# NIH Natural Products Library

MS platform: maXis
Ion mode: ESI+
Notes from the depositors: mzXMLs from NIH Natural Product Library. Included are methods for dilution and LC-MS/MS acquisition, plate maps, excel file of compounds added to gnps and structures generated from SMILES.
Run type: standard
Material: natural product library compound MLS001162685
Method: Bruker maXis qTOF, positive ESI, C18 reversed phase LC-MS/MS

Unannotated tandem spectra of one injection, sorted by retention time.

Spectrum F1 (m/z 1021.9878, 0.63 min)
101.002 <37>, 163.931 <21>, 438.287 <30>, 685.413 <29>, 767.961 <25>, 782.646 <39>, 819.023 <29>, 855.486 <22>, 943.972 <100>, 944.988 <41>

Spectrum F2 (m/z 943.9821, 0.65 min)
130.048 <49>, 491.759 <30>, 525.153 <48>, 557.754 <55>, 645.827 <33>, 658.636 <43>, 671.751 <30>, 792.633 <38>, 867.878 <41>, 943.981 <100>

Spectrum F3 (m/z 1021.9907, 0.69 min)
436.950 <53>, 462.812 <26>, 529.010 <51>, 605.665 <46>, 702.731 <25>, 812.758 <53>, 943.986 <100>, 944.089 <38>, 944.642 <47>, 944.997 <37>

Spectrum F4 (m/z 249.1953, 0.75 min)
101.956 <43>, 119.082 <17>, 148.076 <35>, 148.114 <37>, 152.129 <12>, 167.923 <32>, 174.122 <29>, 200.112 <27>, 249.197 <100>

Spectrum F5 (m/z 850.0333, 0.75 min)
107.967 <38>, 339.944 <49>, 342.805 <44>, 446.870 <47>, 485.740 <45>, 606.806 <35>, 655.998 <59>, 807.974 <33>, 808.009 <100>, 808.219 <38>

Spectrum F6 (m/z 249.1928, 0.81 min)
117.075 <63>, 118.068 <58>, 138.123 <58>, 150.091 <73>, 150.130 <100>, 152.142 <78>, 170.962 <61>, 172.030 <85>, 206.149 <68>, 247.184 <85>

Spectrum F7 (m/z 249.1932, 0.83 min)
107.090 <33>, 122.092 <25>, 134.099 <26>, 148.122 <26>, 152.145 <32>, 178.116 <36>, 180.114 <26>, 193.086 <38>, 247.184 <37>, 249.197 <100>

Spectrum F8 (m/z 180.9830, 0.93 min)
101.006 <100>, 104.081 <9>, 140.956 <34>, 168.085 <27>

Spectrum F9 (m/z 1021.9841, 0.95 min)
420.908 <52>, 537.384 <54>, 636.781 <51>, 722.758 <43>, 749.753 <46>, 773.813 <43>, 861.978 <40>, 905.773 <48>, 943.979 <100>, 944.036 <79>

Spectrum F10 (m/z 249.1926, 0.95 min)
99.923 <68>, 108.079 <77>, 122.094 <89>, 126.165 <50>, 130.012 <100>, 152.143 <80>, 202.156 <54>, 219.162 <87>, 247.177 <91>

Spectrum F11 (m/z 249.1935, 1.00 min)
132.857 <21>, 134.981 <22>, 144.088 <26>, 150.156 <30>, 169.106 <29>, 170.894 <23>, 194.938 <27>, 223.205 <25>, 247.178 <30>, 249.195 <100>

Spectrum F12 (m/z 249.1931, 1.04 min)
106.075 <17>, 134.939 <13>, 135.069 <14>, 148.113 <13>, 150.093 <13>, 151.031 <15>, 168.925 <13>, 178.134 <15>, 247.174 <12>, 249.195 <100>
